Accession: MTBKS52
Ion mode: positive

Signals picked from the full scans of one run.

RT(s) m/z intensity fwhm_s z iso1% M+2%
948 357.262 2.0e1 4 - - -
948 663.427 1.4e1 4 - - -
948 483.467 1.2e1 4 - - -
949 243.883 5.2e1 22 - - -
949 140.997 4.3e1 4 - - -
949 534.485 3.7e1 14 - - -
949 182.958 3.0e1 9 - - -
949 628.568 3.0e1 6 - - -
949 549.502 2.8e1 10 - - -
949 556.571 2.5e1 5 - - -
949 512.508 3.2e1 10 - - -
949 586.513 2.3e1 3 - - -
949 675.628 1.8e1 3 - - -
949 487.359 1.3e1 3 - - -
950 112.515 4.8e1 9 - - -
950 662.636 4.4e1 5 - - -
950 636.633 4.4e1 5 - - -
950 593.569 3.9e1 10 - - -
950 684.618 2.6e1 3 - - -
950 689.638 2.4e1 5 - - -
950 541.537 2.4e1 7 - - -
950 494.449 2.3e1 7 - - -
950 408.355 2.0e1 7 - - -
950 413.262 1.9e1 3 - - -
950 562.512 4.9e1 10 - - -
950 548.506 4.5e1 17 - - -
950 704.675 2.6e1 5 - - -
950 927.215 2.3e1 10 - - -
950 587.519 2.2e1 6 - - -
950 528.549 1.6e1 4 - - -
951 384.340 4.3e1 6 - - -
951 146.979 3.1e1 5 - - -
951 672.632 2.5e1 3 - - -
951 625.630 2.1e1 8 - - -
951 598.631 1.8e1 3 - - -
951 698.644 1.7e1 2 - - -
951 526.408 1.0e1 6 - - -
951 565.525 3.8e1 5 - - -
951 574.511 3.1e1 5 - - -
951 631.574 3.1e1 10 - - -
951 555.552 3.0e1 6 - - -
951 546.486 2.9e1 4 - - -
951 396.220 2.4e1 3 - - -
951 612.636 1.9e1 4 - - -
951 751.493 1.7e1 5 - - -
951 669.592 1.4e1 4 - - -
952 524.508 5.0e1 6 - - -
952 165.989 1.5e1 4 - - -
952 576.542 5.7e1 4 - - -
952 582.581 5.0e1 10 - - -
952 536.497 4.5e1 8 - - -
952 581.559 3.6e1 4 - - -
952 579.546 3.5e1 5 - - -
952 690.661 2.7e1 7 - - -
952 645.583 2.4e1 2 - - -
952 687.653 1.5e1 9 - - -
953 696.625 2.2e1 3 - - -
953 547.493 2.1e1 6 - - -
953 115.967 2.0e1 4 - - -
953 341.260 1.8e1 6 - - -
953 138.977 1.3e1 4 - - -
953 110.018 7.2e0 4 - - -
953 676.656 3.7e1 11 - - -
953 642.573 3.1e1 9 - - -
953 525.505 2.8e1 8 - - -
953 112.083 2.1e1 4 - - -
953 558.493 1.9e1 4 - - -
953 657.583 1.8e1 5 - - -
953 380.325 1.6e1 4 - - -
953 503.407 1.6e1 8 - - -
954 516.434 1.6e1 3 - - -
954 568.571 5.6e1 13 - - -
954 590.544 5.5e1 9 - - -
954 633.594 4.0e1 17 - - -
954 537.496 3.7e1 4 - - -
954 605.566 3.7e1 7 - - -
954 623.605 3.1e1 11 - - -
954 380.325 1.6e1 4 - - -
954 609.350 1.2e1 4 - - -
955 182.962 4.6e1 9 - - -
955 526.532 3.4e1 5 - - -
955 145.957 2.7e1 8 - - -
955 165.987 1.5e1 3 - - -
955 483.465 1.2e1 4 - - -
955 422.384 1.0e1 6 - - -
955 619.584 4.1e1 10 - - -
955 574.514 3.5e1 3 - - -
955 577.539 3.4e1 5 - - -
955 647.598 3.0e1 5 - - -
955 115.961 1.6e1 5 - - -
956 551.517 3.9e1 6 - - -
956 223.989 2.4e1 6 - - -
956 385.348 1.5e1 5 - - -
956 576.531 5.6e1 22 - - -
956 637.620 4.4e1 12 - - -
956 522.486 4.0e1 9 - - -
956 663.637 3.1e1 5 - - -
956 692.677 3.0e1 4 - - -
956 561.501 2.2e1 5 - - -
956 511.496 2.0e1 4 - - -
